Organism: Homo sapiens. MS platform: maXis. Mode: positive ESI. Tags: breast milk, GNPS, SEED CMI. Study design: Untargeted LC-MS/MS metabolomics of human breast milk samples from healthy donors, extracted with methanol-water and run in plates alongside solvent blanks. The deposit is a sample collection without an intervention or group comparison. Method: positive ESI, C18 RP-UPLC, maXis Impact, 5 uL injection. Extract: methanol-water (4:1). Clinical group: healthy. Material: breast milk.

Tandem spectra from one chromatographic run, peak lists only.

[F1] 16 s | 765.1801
mz_values: [365.105, 366.109, 367.111, 423.063, 424.069, 425.062]
intensity_values: [100, 13, 2, 16, 3, 5]

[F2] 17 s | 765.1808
mz_values: [365.105, 366.108, 367.111, 423.063, 424.065, 425.060]
intensity_values: [100, 13, 2, 17, 3, 4]

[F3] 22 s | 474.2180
mz_values: [85.033, 86.097, 87.101, 97.030, 127.038, 130.055, 132.102, 133.107, 134.105, 145.049, 163.057, 171.052, 174.975, 195.008, 203.018, 216.955, 236.990, 239.012, 252.090, 261.026, 263.028, 279.036, 299.078, 318.987, 352.072, 365.107]
intensity_values: [2, 37, 3, 5, 2, 2, 100, 6, 5, 8, 4, 3, 2, 4, 3, 3, 2, 3, 2, 6, 2, 9, 2, 12, 2, 5]

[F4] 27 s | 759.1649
mz_values: [241.008, 261.034, 261.077, 279.040, 283.040, 321.050, 365.109, 382.081, 393.068, 417.047, 435.057, 437.057, 441.079, 483.106, 484.103, 485.109, 537.534, 603.148, 604.146, 604.227]
intensity_values: [7, 7, 6, 34, 5, 66, 38, 6, 9, 41, 41, 14, 9, 100, 6, 6, 6, 48, 27, 7]

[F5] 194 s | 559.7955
mz_values: [115.084, 160.930, 165.992, 195.077, 198.125, 211.149, 212.103, 226.119, 227.127, 231.095, 240.098, 241.112, 248.124, 283.991, 305.162, 307.212, 319.679, 322.176, 327.173, 328.157, 339.166, 345.179, 346.175, 359.154, 425.939, 436.253, 480.985, 555.321]
intensity_values: [12, 8, 9, 8, 20, 11, 19, 100, 17, 14, 36, 11, 13, 8, 19, 7, 7, 9, 8, 10, 8, 14, 10, 7, 7, 27, 8, 14]

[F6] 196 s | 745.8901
mz_values: [110.070, 175.119, 178.130, 184.109, 197.102, 212.101, 225.099, 271.134, 274.192, 275.099, 281.125, 299.136, 391.176, 408.196, 436.193, 467.298, 552.294, 552.806, 571.362, 572.362, 608.831, 651.379, 652.378, 668.406, 669.411, 670.423, 737.386, 745.891]
intensity_values: [11, 16, 5, 12, 7, 20, 6, 8, 6, 6, 8, 14, 6, 16, 8, 6, 34, 19, 7, 6, 5, 6, 6, 86, 26, 5, 6, 100]

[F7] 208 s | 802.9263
mz_values: [115.087, 183.149, 198.124, 226.118, 227.122, 230.114, 231.099, 248.124, 257.125, 294.181, 322.176, 323.173, 327.165, 328.152, 339.202, 345.177, 346.179, 347.183, 377.219, 436.256, 453.219, 470.245, 555.311, 581.277, 598.300, 709.331, 726.358, 780.422]
intensity_values: [5, 9, 17, 55, 8, 10, 6, 9, 3, 3, 3, 3, 13, 10, 4, 100, 15, 4, 7, 6, 4, 6, 5, 5, 7, 8, 6, 4]

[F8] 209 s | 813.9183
mz_values: [180.111, 183.150, 198.122, 208.107, 226.118, 230.112, 231.099, 248.122, 294.182, 322.180, 327.169, 328.147, 339.200, 345.177, 346.179, 367.158, 377.219, 470.242, 528.259, 555.316, 581.273, 754.894, 802.399, 804.919, 805.414, 805.910, 806.425, 813.916]
intensity_values: [8, 7, 11, 15, 46, 6, 7, 7, 8, 8, 11, 9, 7, 100, 17, 12, 17, 9, 8, 6, 6, 7, 17, 31, 32, 22, 7, 27]

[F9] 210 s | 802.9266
mz_values: [115.085, 183.150, 198.123, 211.146, 226.118, 227.122, 230.114, 231.098, 248.125, 322.177, 323.174, 327.168, 328.151, 345.177, 346.180, 377.220, 408.259, 436.253, 470.244, 555.311, 581.272, 598.306, 708.354, 709.336, 710.338, 726.359, 727.360, 780.425]
intensity_values: [3, 10, 12, 3, 62, 11, 12, 7, 13, 4, 5, 10, 10, 100, 20, 6, 6, 9, 6, 5, 6, 5, 4, 8, 3, 7, 3, 4]

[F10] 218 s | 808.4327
mz_values: [136.075, 169.133, 183.149, 197.129, 205.118, 211.145, 230.114, 252.109, 280.166, 282.181, 332.183, 365.205, 379.173, 413.724, 415.251, 427.712, 448.230, 450.211, 476.237, 476.739, 519.268, 525.771, 572.330, 572.829, 578.268, 691.353, 692.355, 729.402]
intensity_values: [41, 49, 58, 30, 52, 42, 40, 40, 70, 38, 28, 35, 29, 38, 32, 65, 35, 33, 74, 37, 27, 27, 51, 33, 62, 100, 45, 58]

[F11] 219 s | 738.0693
mz_values: [110.072, 136.074, 183.149, 197.126, 205.118, 211.144, 230.113, 239.113, 252.106, 280.166, 298.177, 308.170, 334.187, 365.205, 367.173, 370.690, 413.723, 448.233, 470.744, 480.253, 481.260, 545.273, 583.302, 615.361, 643.319, 644.318, 666.352, 729.404]
intensity_values: [16, 17, 28, 15, 29, 25, 19, 54, 17, 27, 13, 12, 15, 20, 92, 34, 14, 17, 12, 58, 24, 12, 12, 17, 100, 36, 12, 17]

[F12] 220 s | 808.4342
mz_values: [110.072, 136.076, 169.132, 183.150, 197.129, 205.118, 211.144, 230.113, 252.108, 280.167, 282.180, 332.181, 334.186, 365.209, 379.172, 413.729, 427.711, 448.230, 450.210, 476.237, 476.740, 572.328, 578.267, 579.267, 691.352, 692.356, 729.403, 730.403]
intensity_values: [31, 59, 63, 55, 34, 57, 44, 47, 59, 82, 49, 37, 30, 32, 28, 45, 45, 63, 38, 53, 30, 36, 71, 30, 100, 40, 43, 29]

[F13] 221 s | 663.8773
mz_values: [115.088, 129.102, 143.119, 146.132, 169.132, 171.114, 185.167, 197.130, 198.123, 199.109, 200.140, 211.145, 215.138, 226.119, 226.156, 227.102, 230.149, 268.166, 270.182, 271.185, 310.213, 311.213, 325.183, 340.187, 374.172, 452.212, 480.323, 600.265]
intensity_values: [23, 49, 54, 17, 64, 100, 19, 31, 30, 22, 21, 24, 19, 99, 22, 75, 31, 16, 85, 17, 28, 15, 14, 26, 17, 19, 25, 15]

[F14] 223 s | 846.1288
mz_values: [110.071, 169.133, 183.150, 197.126, 205.118, 211.141, 212.101, 228.131, 252.109, 280.167, 282.183, 298.174, 365.207, 379.170, 402.719, 426.232, 448.230, 464.227, 470.266, 519.266, 532.781, 533.278, 572.329, 623.823, 691.350, 729.400, 740.383, 804.440]
intensity_values: [44, 45, 98, 50, 97, 50, 63, 87, 57, 65, 50, 47, 63, 45, 44, 69, 100, 59, 44, 59, 60, 50, 62, 48, 66, 76, 49, 90]

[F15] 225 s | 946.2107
mz_values: [200.101, 201.086, 218.111, 226.117, 325.188, 354.178, 355.177, 414.233, 415.236, 453.246, 552.316, 553.322, 613.339, 613.859, 614.358, 648.448, 663.409, 707.417, 712.930, 756.447, 756.957, 757.448, 805.985, 806.484, 806.992, 873.552, 874.560, 888.993]
intensity_values: [16, 28, 40, 50, 20, 55, 13, 100, 23, 26, 21, 15, 19, 35, 18, 14, 28, 13, 14, 26, 15, 13, 14, 20, 16, 24, 14, 15]

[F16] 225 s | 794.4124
mz_values: [115.087, 183.145, 198.127, 226.119, 230.112, 248.121, 257.122, 260.107, 294.177, 323.172, 327.167, 328.155, 345.177, 346.177, 377.221, 419.235, 436.254, 437.258, 453.225, 470.242, 535.314, 555.314, 581.272, 582.272, 598.297, 709.332, 710.338, 780.414]
intensity_values: [6, 9, 13, 43, 10, 6, 9, 8, 10, 11, 9, 9, 100, 16, 18, 6, 11, 10, 12, 8, 7, 7, 13, 6, 7, 25, 11, 10]

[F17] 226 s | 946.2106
mz_values: [197.127, 200.103, 201.087, 218.111, 226.119, 243.106, 325.186, 354.175, 372.149, 414.235, 415.238, 453.243, 550.338, 552.317, 613.336, 613.854, 614.362, 648.444, 663.398, 663.900, 707.412, 712.942, 713.435, 756.952, 805.982, 806.482, 844.460, 873.556]
intensity_values: [15, 19, 26, 30, 60, 16, 14, 65, 15, 100, 21, 38, 17, 18, 17, 21, 15, 16, 32, 15, 18, 19, 15, 23, 14, 23, 19, 22]

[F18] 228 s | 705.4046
mz_values: [129.103, 147.078, 159.106, 198.128, 225.134, 226.120, 226.157, 227.098, 233.129, 244.129, 245.131, 261.120, 354.179, 355.186, 407.195, 408.225, 453.247, 486.322, 509.809, 550.335, 552.315, 553.314, 603.314, 614.360, 620.447, 644.009, 648.439, 663.414]
intensity_values: [6, 9, 5, 9, 6, 33, 9, 6, 7, 100, 13, 7, 22, 6, 6, 8, 14, 5, 5, 6, 14, 7, 5, 9, 5, 12, 11, 13]

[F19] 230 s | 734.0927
mz_values: [169.133, 183.150, 185.164, 197.128, 200.103, 201.089, 211.149, 213.160, 218.112, 226.117, 227.123, 233.129, 243.144, 257.121, 310.210, 325.187, 354.178, 414.237, 423.296, 425.255, 436.233, 453.247, 524.320, 535.294, 552.317, 553.315, 564.317, 663.385]
intensity_values: [24, 68, 90, 41, 59, 40, 32, 77, 25, 83, 40, 41, 23, 32, 36, 52, 87, 48, 26, 25, 27, 100, 22, 20, 57, 22, 41, 54]

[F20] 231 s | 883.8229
mz_values: [183.149, 197.127, 199.180, 205.118, 211.145, 227.176, 230.113, 280.166, 282.181, 334.186, 365.205, 426.235, 445.266, 448.227, 529.299, 541.295, 572.324, 577.305, 589.314, 589.826, 615.368, 638.852, 729.404, 730.412, 753.406, 804.433, 854.405, 862.487]
intensity_values: [79, 51, 57, 80, 44, 100, 61, 72, 67, 33, 46, 50, 34, 48, 30, 42, 76, 33, 52, 32, 45, 61, 88, 31, 48, 56, 31, 76]

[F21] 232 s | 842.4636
mz_values: [115.085, 143.117, 169.135, 171.112, 172.114, 185.166, 197.127, 198.123, 213.160, 225.159, 226.118, 227.105, 270.181, 271.181, 283.129, 340.184, 383.262, 384.268, 422.236, 452.211, 480.320, 565.297, 649.673, 714.710, 715.042, 715.373, 740.428, 752.396]
intensity_values: [7, 16, 14, 61, 5, 7, 13, 17, 5, 12, 37, 11, 100, 18, 10, 9, 17, 6, 6, 5, 5, 5, 7, 10, 8, 5, 5, 6]

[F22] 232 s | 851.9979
mz_values: [116.069, 211.138, 226.118, 228.132, 233.128, 234.130, 261.123, 262.125, 268.165, 270.185, 279.131, 354.174, 376.185, 377.190, 436.263, 453.276, 475.248, 549.340, 552.312, 556.325, 565.352, 565.841, 614.867, 664.409, 759.470, 776.496, 777.503, 850.121]
intensity_values: [12, 12, 32, 12, 100, 17, 96, 14, 15, 12, 37, 38, 68, 16, 15, 16, 16, 16, 20, 17, 14, 12, 17, 14, 39, 17, 12, 14]

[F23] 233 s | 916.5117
mz_values: [115.085, 183.148, 198.122, 211.145, 226.118, 227.120, 230.112, 231.099, 248.125, 327.166, 328.151, 345.176, 346.179, 351.202, 355.235, 356.192, 408.262, 436.254, 470.239, 555.313, 556.326, 598.304, 696.409, 697.369, 698.371, 780.427, 781.416, 824.463]
intensity_values: [3, 5, 9, 3, 47, 4, 8, 4, 6, 11, 9, 100, 17, 3, 6, 3, 3, 10, 3, 10, 3, 5, 5, 10, 3, 12, 3, 3]

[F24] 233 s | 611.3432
mz_values: [101.074, 115.087, 183.150, 198.122, 199.181, 211.144, 226.118, 227.119, 227.174, 230.114, 257.123, 260.106, 322.175, 323.169, 327.165, 328.148, 329.155, 342.187, 345.175, 346.180, 355.230, 388.165, 408.259, 436.251, 470.243, 487.264, 565.369, 598.298]
intensity_values: [9, 21, 33, 18, 22, 23, 100, 11, 11, 17, 8, 9, 11, 16, 8, 11, 7, 10, 47, 8, 24, 8, 10, 28, 19, 9, 10, 17]

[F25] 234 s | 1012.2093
mz_values: [132.077, 169.134, 243.108, 261.123, 280.164, 282.181, 355.124, 372.150, 373.157, 426.234, 448.233, 485.233, 522.793, 598.323, 644.830, 687.375, 687.881, 701.376, 711.404, 729.398, 730.403, 735.918, 736.411, 763.407, 782.908, 816.942, 834.448, 996.023]
intensity_values: [20, 34, 100, 19, 22, 25, 21, 94, 20, 57, 23, 49, 20, 32, 30, 20, 26, 31, 19, 21, 19, 22, 21, 53, 29, 25, 23, 22]

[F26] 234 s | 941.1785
mz_values: [169.098, 183.076, 197.127, 198.126, 200.105, 211.141, 226.119, 227.101, 240.170, 268.166, 310.215, 339.237, 340.189, 367.232, 368.191, 368.237, 422.242, 452.320, 467.261, 480.317, 481.325, 566.328, 567.335, 676.438, 679.414, 680.416, 874.813, 875.152]
intensity_values: [54, 19, 21, 24, 51, 15, 52, 14, 17, 100, 14, 31, 14, 94, 30, 11, 20, 20, 29, 46, 13, 30, 14, 11, 38, 17, 22, 28]

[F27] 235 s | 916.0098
mz_values: [115.085, 183.147, 198.125, 226.118, 227.115, 230.111, 240.096, 248.120, 323.174, 327.167, 328.152, 345.177, 346.180, 351.207, 355.229, 379.202, 380.196, 408.258, 436.253, 438.234, 439.239, 478.270, 479.265, 555.320, 598.302, 697.366, 780.420, 804.494]
intensity_values: [4, 6, 6, 56, 4, 4, 4, 7, 7, 9, 9, 100, 15, 4, 7, 5, 4, 6, 10, 24, 6, 5, 4, 9, 5, 9, 9, 4]

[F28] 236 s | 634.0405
mz_values: [116.070, 169.133, 183.144, 198.123, 226.117, 226.152, 233.128, 234.124, 243.144, 257.121, 261.122, 279.133, 307.178, 324.200, 325.184, 325.231, 354.177, 355.175, 416.271, 438.312, 453.243, 472.815, 486.814, 487.309, 551.338, 606.864, 608.383, 621.398]
intensity_values: [41, 18, 14, 21, 81, 21, 91, 14, 25, 14, 59, 22, 14, 12, 15, 22, 100, 18, 17, 22, 45, 17, 39, 12, 13, 13, 12, 13]

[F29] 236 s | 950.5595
mz_values: [197.126, 199.148, 226.119, 228.132, 233.127, 234.131, 261.122, 262.127, 263.127, 279.131, 325.185, 351.202, 354.179, 376.186, 377.195, 453.240, 475.257, 478.266, 552.317, 663.400, 663.898, 712.936, 713.438, 713.935, 762.474, 762.963, 763.482, 950.558]
intensity_values: [13, 9, 29, 9, 76, 13, 52, 27, 9, 15, 10, 10, 22, 100, 18, 16, 19, 11, 15, 19, 20, 25, 18, 16, 40, 23, 11, 58]

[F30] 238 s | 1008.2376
mz_values: [169.132, 200.102, 201.087, 218.113, 226.119, 243.146, 256.109, 274.117, 325.188, 354.175, 355.178, 414.233, 415.238, 453.246, 552.311, 613.336, 613.842, 662.868, 663.399, 800.458, 849.487, 849.989, 850.498, 873.557, 899.025, 899.524, 900.027, 965.560]
intensity_values: [15, 25, 25, 29, 57, 15, 25, 16, 24, 64, 36, 100, 21, 43, 30, 34, 17, 13, 17, 16, 31, 22, 17, 17, 32, 44, 23, 16]

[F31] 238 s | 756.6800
mz_values: [130.064, 159.094, 169.132, 198.122, 200.101, 201.085, 218.113, 226.118, 226.149, 233.125, 243.145, 256.108, 274.118, 325.188, 326.184, 354.177, 355.178, 414.239, 453.246, 535.302, 552.327, 598.304, 609.875, 614.864, 623.367, 623.870, 648.438, 663.426]
intensity_values: [33, 26, 17, 24, 31, 33, 31, 100, 15, 22, 28, 36, 39, 24, 18, 59, 62, 22, 26, 16, 22, 15, 15, 14, 15, 16, 20, 15]

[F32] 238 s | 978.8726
mz_values: [101.072, 157.133, 169.097, 197.127, 198.121, 226.118, 227.102, 268.163, 283.127, 313.186, 339.237, 367.234, 422.236, 452.318, 480.318, 481.276, 580.345, 581.347, 679.414, 680.416, 792.498, 793.497, 874.479, 874.815, 973.508, 974.001, 974.491, 978.871]
intensity_values: [25, 21, 35, 22, 25, 70, 25, 64, 28, 100, 27, 96, 23, 25, 93, 24, 48, 24, 60, 24, 49, 24, 25, 28, 40, 59, 23, 72]

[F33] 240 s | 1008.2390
mz_values: [159.093, 201.103, 218.114, 226.117, 226.153, 243.145, 256.106, 258.110, 325.185, 354.173, 355.177, 356.180, 414.234, 415.235, 453.245, 454.248, 552.318, 613.337, 613.856, 648.437, 663.415, 799.954, 849.485, 850.004, 873.561, 899.038, 899.522, 966.543]
intensity_values: [18, 12, 22, 53, 18, 17, 14, 13, 18, 47, 28, 14, 100, 21, 40, 15, 19, 24, 22, 18, 18, 20, 19, 18, 18, 12, 28, 15]

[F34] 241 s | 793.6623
mz_values: [110.070, 132.076, 136.076, 183.147, 184.071, 199.179, 205.121, 209.058, 211.146, 212.103, 226.080, 227.176, 243.109, 244.135, 296.092, 298.179, 310.099, 338.096, 353.193, 372.147, 373.156, 413.740, 448.232, 464.225, 485.236, 785.154, 785.402, 790.410]
intensity_values: [31, 51, 15, 21, 18, 26, 34, 20, 33, 15, 60, 25, 100, 16, 16, 15, 17, 27, 22, 53, 16, 33, 16, 15, 28, 19, 18, 19]

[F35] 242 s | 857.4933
mz_values: [115.089, 130.065, 141.102, 226.117, 226.152, 243.143, 272.174, 300.170, 301.174, 354.175, 355.176, 369.194, 370.194, 387.206, 400.225, 453.242, 468.260, 486.273, 535.359, 549.299, 606.324, 606.826, 648.446, 660.345, 661.346, 663.414, 759.409, 760.415]
intensity_values: [16, 11, 36, 65, 23, 11, 32, 32, 16, 17, 11, 27, 12, 11, 20, 15, 29, 11, 11, 11, 47, 37, 15, 100, 42, 16, 29, 18]

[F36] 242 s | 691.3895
mz_values: [169.131, 198.121, 199.107, 199.178, 205.116, 208.110, 211.142, 226.118, 227.101, 227.178, 243.133, 252.106, 280.163, 351.202, 358.197, 367.234, 378.211, 379.198, 422.237, 448.233, 478.270, 479.272, 480.311, 502.822, 518.271, 583.305, 590.368, 591.361]
intensity_values: [17, 16, 41, 35, 18, 12, 25, 48, 55, 18, 11, 11, 13, 25, 100, 12, 12, 20, 11, 17, 17, 12, 21, 13, 11, 12, 20, 16]

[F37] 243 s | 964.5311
mz_values: [136.076, 169.132, 183.148, 197.127, 205.116, 211.142, 215.138, 230.112, 243.133, 252.109, 280.164, 298.176, 356.217, 365.204, 408.221, 415.255, 426.233, 448.228, 572.330, 572.827, 661.850, 729.400, 784.943, 785.442, 862.476, 863.490, 874.466, 933.508]
intensity_values: [41, 59, 35, 43, 30, 27, 67, 27, 100, 27, 54, 35, 54, 31, 23, 37, 41, 28, 52, 38, 27, 37, 24, 23, 46, 25, 24, 24]

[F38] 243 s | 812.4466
mz_values: [110.072, 136.075, 169.131, 183.148, 197.128, 205.117, 211.143, 228.134, 230.112, 252.107, 280.164, 282.179, 298.174, 356.193, 365.206, 426.228, 448.231, 464.222, 468.206, 485.236, 519.267, 572.330, 577.305, 598.317, 691.350, 729.402, 730.405, 757.919]
intensity_values: [52, 33, 63, 100, 38, 99, 69, 41, 57, 41, 93, 59, 53, 42, 39, 41, 78, 38, 44, 60, 49, 38, 36, 41, 45, 72, 41, 38]

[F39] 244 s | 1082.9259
mz_values: [169.133, 183.148, 197.127, 205.118, 211.144, 230.114, 258.107, 280.165, 298.177, 356.192, 415.253, 426.235, 448.229, 485.236, 572.325, 598.321, 666.356, 701.381, 711.404, 729.405, 784.941, 785.445, 839.453, 839.952, 862.477, 863.477, 933.514, 1082.927]
intensity_values: [41, 39, 55, 43, 40, 40, 37, 46, 53, 56, 48, 74, 54, 85, 47, 48, 39, 43, 44, 58, 67, 85, 42, 38, 100, 41, 41, 46]

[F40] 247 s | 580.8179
mz_values: [86.099, 110.073, 116.069, 117.073, 156.101, 183.155, 198.090, 201.124, 202.127, 223.147, 229.115, 244.095, 251.149, 339.167, 358.164, 365.194, 385.179, 436.257, 454.194, 466.248, 472.195, 476.223, 478.276, 479.255, 494.238, 495.234, 564.241, 569.253]
intensity_values: [9, 28, 30, 16, 15, 18, 9, 100, 24, 9, 14, 21, 11, 11, 10, 17, 13, 9, 10, 10, 27, 15, 9, 9, 26, 13, 9, 11]

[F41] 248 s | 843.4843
mz_values: [116.072, 136.076, 183.148, 233.129, 234.133, 243.146, 261.124, 279.133, 354.174, 376.184, 377.195, 408.250, 436.259, 437.252, 453.254, 475.253, 547.318, 549.333, 550.336, 552.312, 606.356, 646.376, 647.403, 655.903, 664.384, 710.511, 759.468, 760.483]
intensity_values: [18, 9, 11, 77, 9, 10, 100, 18, 41, 67, 9, 9, 17, 9, 28, 9, 12, 38, 9, 20, 8, 12, 9, 8, 8, 8, 42, 29]

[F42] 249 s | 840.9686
mz_values: [136.075, 169.132, 183.148, 197.128, 199.179, 205.118, 211.144, 227.175, 230.113, 243.109, 252.108, 280.165, 282.181, 298.177, 341.218, 365.209, 372.148, 426.236, 448.231, 485.236, 519.266, 572.327, 572.831, 577.305, 598.320, 711.398, 729.406, 757.922]
intensity_values: [44, 46, 61, 44, 68, 64, 42, 35, 32, 44, 41, 100, 30, 40, 33, 33, 28, 28, 58, 32, 33, 39, 28, 29, 38, 40, 52, 33]

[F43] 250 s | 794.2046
mz_values: [141.101, 157.131, 185.129, 198.128, 211.147, 226.118, 226.155, 233.127, 243.145, 323.174, 330.677, 337.158, 354.179, 355.175, 383.203, 400.225, 401.229, 453.249, 563.294, 606.325, 620.451, 648.442, 660.345, 661.349, 662.348, 728.414, 759.412, 760.418]
intensity_values: [8, 15, 13, 8, 9, 63, 17, 10, 19, 11, 15, 8, 30, 13, 25, 17, 8, 14, 18, 8, 7, 16, 100, 32, 9, 9, 30, 13]

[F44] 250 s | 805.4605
mz_values: [101.071, 141.105, 147.075, 187.085, 198.121, 226.121, 226.159, 227.102, 233.127, 234.135, 243.143, 244.129, 245.133, 272.174, 300.167, 301.172, 354.177, 355.176, 369.191, 387.202, 388.202, 453.245, 468.261, 486.268, 504.247, 552.313, 648.440, 663.413]
intensity_values: [4, 4, 12, 4, 4, 23, 4, 6, 6, 5, 5, 100, 16, 11, 12, 5, 11, 4, 12, 13, 5, 16, 7, 5, 15, 16, 7, 5]

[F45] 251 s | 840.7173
mz_values: [136.074, 169.135, 183.150, 197.127, 199.180, 205.119, 211.143, 227.175, 230.112, 243.110, 252.108, 280.166, 282.181, 298.174, 341.218, 365.207, 372.151, 415.253, 426.234, 448.231, 485.234, 572.328, 578.269, 598.317, 711.408, 729.403, 757.913, 824.485]
intensity_values: [56, 67, 80, 35, 100, 73, 50, 60, 33, 37, 67, 90, 50, 32, 49, 37, 43, 32, 42, 74, 38, 48, 34, 51, 39, 65, 45, 34]

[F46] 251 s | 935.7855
mz_values: [197.127, 200.101, 201.086, 218.114, 226.118, 226.154, 243.145, 323.171, 325.186, 354.176, 355.180, 414.235, 415.236, 453.249, 552.312, 613.337, 613.841, 648.446, 711.405, 727.915, 744.096, 744.429, 784.448, 873.555, 889.523, 890.023, 890.520, 905.488]
intensity_values: [27, 32, 23, 33, 77, 16, 23, 44, 24, 100, 23, 81, 21, 34, 22, 23, 21, 25, 18, 17, 25, 23, 19, 23, 31, 47, 29, 35]

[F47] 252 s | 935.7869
mz_values: [157.132, 169.133, 183.149, 200.102, 201.088, 218.115, 226.118, 226.153, 227.120, 228.133, 243.144, 323.169, 325.188, 354.178, 355.175, 414.234, 453.244, 552.316, 613.333, 613.837, 648.445, 744.426, 784.450, 873.558, 889.517, 890.030, 890.524, 905.481]
intensity_values: [15, 15, 16, 31, 23, 33, 100, 25, 13, 14, 35, 48, 28, 85, 19, 82, 24, 15, 13, 14, 14, 21, 17, 24, 47, 34, 19, 33]

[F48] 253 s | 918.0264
mz_values: [115.085, 147.078, 183.148, 198.123, 200.102, 201.085, 218.113, 226.118, 226.153, 243.142, 323.171, 325.190, 343.198, 354.178, 355.179, 414.232, 436.225, 436.251, 453.248, 613.339, 614.359, 648.448, 663.420, 727.906, 749.441, 781.796, 873.553, 874.562]
intensity_values: [20, 15, 43, 31, 34, 31, 38, 100, 20, 26, 30, 24, 19, 98, 25, 64, 18, 30, 51, 37, 22, 19, 17, 16, 20, 24, 20, 16]

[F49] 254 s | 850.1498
mz_values: [101.072, 116.070, 183.149, 195.110, 198.124, 199.180, 211.144, 212.139, 226.118, 227.103, 227.174, 295.176, 309.157, 323.171, 324.172, 327.169, 341.181, 355.233, 356.235, 436.254, 438.234, 439.238, 440.247, 511.287, 598.300, 624.373, 625.374, 697.372]
intensity_values: [7, 5, 17, 6, 7, 8, 8, 8, 62, 11, 6, 7, 7, 35, 8, 12, 15, 11, 5, 16, 100, 24, 10, 13, 7, 17, 6, 8]

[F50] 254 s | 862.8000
mz_values: [116.071, 183.147, 199.181, 211.142, 212.139, 226.119, 227.102, 227.177, 242.148, 244.199, 260.102, 295.177, 323.169, 324.172, 337.231, 342.187, 354.178, 355.233, 438.234, 439.239, 470.250, 487.274, 565.369, 647.351, 697.375, 744.392, 745.059, 769.395]
intensity_values: [54, 38, 72, 41, 19, 61, 21, 36, 19, 15, 18, 17, 65, 16, 17, 32, 21, 74, 100, 31, 22, 21, 16, 16, 16, 20, 16, 15]

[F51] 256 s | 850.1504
mz_values: [101.071, 115.085, 116.073, 183.149, 198.124, 199.179, 211.144, 212.139, 226.118, 227.117, 309.154, 323.171, 324.175, 327.166, 339.200, 341.183, 355.231, 436.256, 438.234, 439.239, 440.247, 470.238, 493.277, 511.286, 598.300, 624.370, 625.376, 697.369]
intensity_values: [6, 7, 6, 23, 10, 9, 8, 8, 56, 13, 12, 38, 8, 16, 8, 15, 10, 14, 100, 25, 9, 8, 7, 15, 9, 20, 7, 12]
